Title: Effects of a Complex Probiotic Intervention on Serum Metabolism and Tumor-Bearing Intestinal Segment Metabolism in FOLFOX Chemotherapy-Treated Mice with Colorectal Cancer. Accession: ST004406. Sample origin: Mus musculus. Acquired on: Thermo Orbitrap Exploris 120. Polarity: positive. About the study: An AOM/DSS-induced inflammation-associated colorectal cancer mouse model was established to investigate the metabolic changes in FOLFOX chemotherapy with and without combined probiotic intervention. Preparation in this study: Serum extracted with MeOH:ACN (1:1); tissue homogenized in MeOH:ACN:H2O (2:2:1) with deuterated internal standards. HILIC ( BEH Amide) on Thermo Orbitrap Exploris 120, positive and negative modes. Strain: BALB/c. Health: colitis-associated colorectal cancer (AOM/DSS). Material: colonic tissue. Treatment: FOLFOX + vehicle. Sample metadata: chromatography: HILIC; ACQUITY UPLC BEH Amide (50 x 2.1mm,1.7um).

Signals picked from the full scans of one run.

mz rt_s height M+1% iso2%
603.327 21 4.4e5 - -
192.079 21 3.0e5 - -
72.081 22 1.1e6 - -
298.222 22 7.9e5 - -
205.068 22 4.1e5 - -
234.133 22 3.9e5 - -
244.058 22 3.4e5 - -
193.097 22 3.1e5 - -
319.152 22 2.3e5 - -
260.032 22 2.1e5 - -
163.086 22 1.5e5 - -
293.059 22 1.4e5 - -
205.143 22 1.2e5 - -
85.076 22 1.0e5 - -
267.134 22 1.2e6 13 -
179.128 22 1.0e6 - -
265.122 22 9.8e5 - -
201.110 22 9.6e5 - -
261.110 22 8.1e5 - -
114.091 22 6.7e5 - -
308.160 22 5.5e5 - -
288.192 22 4.6e5 - -
103.075 22 3.1e5 - -
270.191 22 3.1e5 - -
220.108 22 2.4e5 - -
155.060 22 2.3e5 - -
117.102 22 2.2e5 - -
137.071 22 1.9e5 - -
265.064 22 1.9e5 - -
379.129 22 1.7e5 - -
339.264 22 1.4e5 - -
398.338 22 1.4e5 - -
272.139 22 1.4e5 - -
229.191 22 1.2e5 - -
806.551 22 1.1e5 - -
212.164 23 1.4e6 12 -
347.230 23 1.0e6 - -
187.144 23 9.7e5 - -
363.204 23 4.6e5 - -
346.233 23 4.6e5 - -
356.253 23 3.7e5 - -
342.249 23 3.6e5 - -
275.233 23 2.7e5 - -
203.102 23 2.1e5 - -
347.102 23 2.0e5 - -
144.102 23 1.7e5 - -
346.118 23 1.6e5 - -
156.068 23 1.4e5 - -
243.170 24 1.4e6 - -
331.108 24 1.2e6 18 -
311.233 24 1.0e6 - -
189.148 24 1.0e6 - -
313.249 24 8.0e5 - -
284.206 24 7.9e5 - -
158.060 24 7.8e5 - -
171.138 24 6.3e5 - -
289.162 24 5.7e5 - -
110.060 24 4.2e5 - -
129.102 24 4.0e5 - -
192.065 24 3.7e5 - -
317.088 24 2.9e5 - -
215.139 24 2.9e5 - -
376.165 24 2.4e5 - -
386.274 24 1.9e5 - -
415.279 24 1.6e5 - -
176.058 24 1.4e5 - -
167.154 24 1.0e5 - -
288.027 24 1.4e6 - -
267.097 24 1.3e6 - -
250.071 24 1.3e6 - -
254.196 24 1.2e6 - -
577.519 24 9.6e5 - -
771.515 24 9.2e5 - -
764.544 24 8.7e5 - -
339.228 24 8.3e5 - -
794.589 24 7.0e5 - -
787.488 24 6.4e5 - -
247.094 24 6.2e5 - -
234.099 24 5.7e5 - -
279.232 24 4.6e5 - -
349.118 24 4.3e5 - -
272.052 24 4.3e5 - -
229.155 24 4.1e5 - -
328.233 24 3.9e5 - -
356.291 24 2.9e5 - -
327.228 24 2.5e5 - -
275.101 24 2.0e5 - -
826.559 24 1.9e5 - -
141.102 24 1.6e5 - -
351.133 24 1.4e5 - -
337.237 24 1.3e5 - -
181.133 24 1.3e5 - -
139.123 24 1.1e5 - -
425.119 25 1.6e6 - -
192.159 25 1.4e6 - -
173.128 25 1.4e6 - -
348.134 25 1.3e6 19 -
435.287 25 1.3e6 25 -
368.262 25 1.2e6 - -
363.134 25 8.5e5 - -
332.218 25 7.7e5 - -
187.094 25 6.5e5 - -
165.112 25 5.5e5 - -
431.254 25 5.2e5 - -
97.040 25 2.7e5 - -
266.125 25 2.3e5 - -
433.271 26 1.2e6 22 -
451.282 26 1.1e6 - -
150.055 26 1.0e6 - -
318.282 26 1.0e6 - -
263.200 26 8.8e5 - -
473.264 26 8.1e5 - -
304.187 26 5.3e5 - -
468.309 26 5.0e5 - -
100.076 26 4.8e5 - -
256.264 26 4.3e5 - -
515.288 26 4.2e5 - -
784.548 26 3.8e5 60 -
496.342 26 3.7e5 - -
334.118 26 3.6e5 - -
902.574 26 3.5e5 - -
808.549 26 3.5e5 43 -
802.559 26 2.9e5 51 -
165.102 26 2.8e5 - -
304.285 26 2.7e5 - -
781.549 26 2.7e5 - -
543.320 26 2.0e5 - -
172.087 26 1.5e5 - -
536.217 26 1.5e5 - -
789.500 26 1.4e5 - -
540.291 26 1.4e5 - -
498.260 26 1.3e5 - -
205.118 26 1.3e6 - -
407.256 26 1.2e6 - -
447.248 26 4.4e5 - -
182.081 26 4.4e5 - -
449.266 26 3.5e5 - -
470.325 26 3.4e5 - -
385.235 26 2.8e5 - -
278.149 26 2.6e5 - -
319.226 26 2.2e5 - -
359.219 26 2.1e5 - -
471.248 26 2.0e5 - -
346.331 26 1.4e5 - -
656.226 26 1.2e5 - -
700.572 27 1.2e6 39 -
314.207 27 1.1e6 - -
246.243 27 1.0e6 - -
263.114 27 9.8e5 - -
89.071 27 7.7e5 - -
188.082 27 6.6e5 - -
286.310 27 5.8e5 - -
454.364 27 5.6e5 - -
223.071 27 5.2e5 - -
288.074 27 4.6e5 - -
722.554 27 4.3e5 - -
294.145 27 4.2e5 - -
272.100 27 4.1e5 - -
201.160 27 3.0e5 - -
170.071 27 2.8e5 - -
214.180 27 2.6e5 - -
214.061 27 2.5e5 - -
382.296 27 2.1e5 - -
292.074 27 1.7e5 - -
520.243 27 1.3e5 - -
394.259 27 1.2e5 - -
212.149 28 1.5e6 - -
124.052 28 1.0e6 - -
336.167 28 6.1e5 - -
301.119 28 4.7e5 - -
482.361 28 4.4e5 - -
459.285 28 3.8e5 - -
744.554 28 3.5e5 - -
373.244 28 3.4e5 - -
539.288 28 3.3e5 - -
80.049 28 3.2e5 - -
439.319 28 3.0e5 - -
224.076 28 2.9e5 - -
537.259 28 2.5e5 - -
111.091 28 2.3e5 - -
113.071 28 2.1e5 - -
81.045 28 2.0e5 - -
332.101 28 1.7e5 - -
232.108 28 1.4e5 - -
427.299 28 1.3e5 - -
385.064 28 8.8e5 - -
401.038 28 6.7e5 - -
283.129 28 5.8e5 - -
189.053 28 5.7e5 - -
89.060 28 4.7e5 - -
133.086 28 2.6e5 - -
282.142 28 2.6e5 - -
491.288 28 1.7e5 - -
399.214 28 1.5e5 - -
230.092 28 1.1e5 - -
225.207 28 1.0e5 - -
299.149 29 1.6e6 - -
277.105 29 1.0e6 - -
619.272 29 9.8e5 - -
411.287 29 8.7e5 22 -
130.086 29 7.2e5 - -
318.148 29 5.8e5 - -
102.055 29 5.4e5 - -
165.076 29 5.3e5 - -
459.234 29 5.2e5 - -
316.176 29 4.3e5 - -
493.304 29 4.1e5 - -
290.171 29 4.0e5 - -
328.321 29 3.4e5 - -
104.992 29 3.0e5 - -
365.098 29 2.8e5 - -
344.218 29 2.8e5 - -
345.072 29 2.5e5 - -
199.999 29 2.3e5 - -
135.080 29 1.8e5 - -
102.091 29 1.7e5 - -
412.306 29 1.4e5 - -
188.176 29 1.1e5 - -
98.071 29 9.5e4 - -
139.087 29 9.3e4 - -
89.107 29 9.3e4 - -
309.869 29 9.2e4 - -
402.373 29 9.1e4 - -
283.175 30 1.2e6 - -
131.118 30 9.6e5 - -
107.967 30 7.7e5 - -
495.320 30 7.3e5 28 -
218.211 30 7.0e5 - -
123.941 30 5.4e5 - -
86.096 30 5.2e5 - -
139.915 30 4.3e5 - -
328.233 30 4.1e5 - -
349.208 30 4.1e5 - -
187.144 30 2.7e5 - -
184.003 30 2.2e5 - -
208.918 30 1.9e5 - -
312.153 30 1.8e5 - -
286.140 30 1.7e5 - -
328.127 30 1.3e5 - -
290.269 30 1.0e6 - -
235.129 30 8.4e5 - -
246.152 30 5.9e5 - -
364.187 30 2.9e5 - -
129.066 30 2.7e5 - -
304.150 30 2.4e5 - -
500.275 30 2.3e5 - -
147.055 30 2.1e5 - -
298.116 30 2.1e5 - -
168.025 30 1.9e5 - -
296.158 30 1.9e5 - -
312.132 30 1.8e5 - -
101.071 30 1.5e5 - -
125.107 30 1.5e5 - -
89.115 30 1.1e5 - -
124.087 30 1.1e5 - -
317.211 31 1.4e6 23 -
375.214 31 1.3e6 23 -
352.248 31 1.2e6 - -
205.118 31 1.0e6 - -
227.175 31 1.0e6 - -
335.222 31 9.3e5 23 -
391.188 31 9.0e5 24 -
280.263 31 8.8e5 - -
214.155 31 6.2e5 - -
390.264 31 6.0e5 26 -
323.070 31 5.3e5 - -
603.182 31 3.3e5 - -
353.232 31 2.4e5 - -
373.177 31 2.2e5 - -
154.123 31 2.1e5 - -
408.311 31 1.9e5 - -
299.200 31 1.6e5 - -
155.081 31 1.5e5 - -
371.262 31 1.4e5 - -
516.250 31 1.4e5 - -
163.123 31 1.4e5 - -
172.152 31 1.2e5 - -
75.055 31 1.2e5 - -
209.165 31 1.2e5 - -
538.231 31 1.1e5 - -
344.228 32 1.3e6 - -
149.071 32 4.6e5 - -
581.239 32 3.5e5 - -
327.201 32 2.8e5 - -
229.155 32 2.4e5 - -
690.918 32 2.2e5 - -
494.898 32 1.9e5 - -
296.099 32 1.8e5 - -
386.273 32 1.6e5 - -
289.118 32 1.5e5 - -
144.982 32 1.5e5 - -
319.227 32 1.5e5 - -
400.307 32 1.2e5 - -
139.123 32 9.4e4 - -
192.077 32 9.0e4 - -
462.950 32 1.3e6 12 -
388.254 32 1.1e6 - -
350.087 32 8.5e5 - -
478.924 32 8.4e5 15 16
388.043 32 7.6e5 - -
162.998 32 6.4e5 - -
446.976 32 6.0e5 - -
425.119 32 5.8e5 - -
266.930 32 4.5e5 - -
367.114 32 4.3e5 - -
194.945 32 3.5e5 - -
113.046 32 2.5e5 - -
186.066 32 2.2e5 - -
674.943 32 2.0e5 - -
239.034 32 1.7e5 - -
198.007 32 1.5e5 - -
245.038 32 1.4e5 - -
234.982 33 1.3e6 8 -
178.972 33 8.8e5 - -
125.071 33 7.7e5 - -
231.134 33 7.4e5 - -
296.135 33 7.2e5 - -
135.044 33 2.9e5 - -
122.071 33 2.7e5 - -
223.056 33 2.2e5 - -
232.137 33 2.2e5 - -
152.070 33 1.7e5 - -
286.176 33 1.2e5 - -
168.954 33 1.2e5 - -
126.022 33 1.0e5 - -
86.060 34 1.1e6 - -
175.144 34 1.1e6 - -
116.070 34 1.0e6 - -
458.472 34 9.0e5 - -
140.002 34 7.6e5 - -
242.284 34 5.6e5 - -
175.050 34 4.9e5 - -
330.202 34 4.5e5 - -
117.102 34 3.5e5 - -
127.086 34 3.3e5 - -
124.024 34 2.4e5 - -
87.055 34 2.3e5 - -
142.035 34 2.1e5 - -
70.029 34 1.4e5 - -
163.050 34 1.3e5 - -
84.044 34 1.2e5 - -
104.107 34 1.3e6 - -
432.280 34 9.2e5 - -
246.145 34 8.2e5 - -
396.274 34 6.5e5 - -
260.160 34 6.5e5 - -
85.076 34 5.9e5 - -
183.061 34 4.2e5 - -
174.066 34 3.7e5 - -
345.242 34 3.4e5 - -
363.253 34 2.9e5 - -
143.081 34 1.2e5 - -
170.129 34 1.0e5 - -
866.660 35 1.0e6 - -
476.306 35 1.0e6 - -
158.012 35 2.5e5 - -
221.113 36 8.6e5 - -
153.066 36 5.3e5 - -
203.102 36 2.5e5 - -
83.170 36 1.1e6 - -
85.399 36 1.1e6 - -
738.541 36 9.6e5 52 -
87.175 36 8.1e5 - -
90.402 36 3.3e5 - -
740.558 37 1.3e6 46 -
318.315 37 1.3e6 - -
184.073 37 1.1e6 - -
82.509 37 5.1e5 - -
86.729 37 3.1e5 - -
91.056 38 1.5e6 - -
728.558 38 1.4e6 38 -
338.260 38 9.0e5 - -
800.613 38 7.1e5 - -
76.076 38 7.0e5 - -
722.511 38 6.8e5 - -
87.625 38 6.1e5 - -
134.098 38 5.3e5 - -
134.095 38 4.4e5 - -
788.525 38 3.6e5 - -
84.508 38 1.5e6 - -
370.258 38 1.5e6 - -
778.533 38 9.3e5 40 -
82.733 38 7.2e5 - -
826.565 38 5.6e5 - -
785.083 38 4.6e5 - -
784.076 38 4.4e5 - -
82.844 38 3.3e5 - -
700.526 39 1.6e6 - -
702.543 39 1.5e6 40 -
276.268 39 1.3e6 - -
84.733 39 1.2e6 - -
346.310 39 1.1e6 - -
284.331 39 1.0e6 - -
82.957 39 8.3e5 - -
771.066 39 7.1e5 60 -
370.367 39 7.1e5 - -
302.305 39 4.8e5 - -
83.068 39 4.3e5 - -
189.644 39 3.3e5 - -
190.148 39 2.8e5 - -
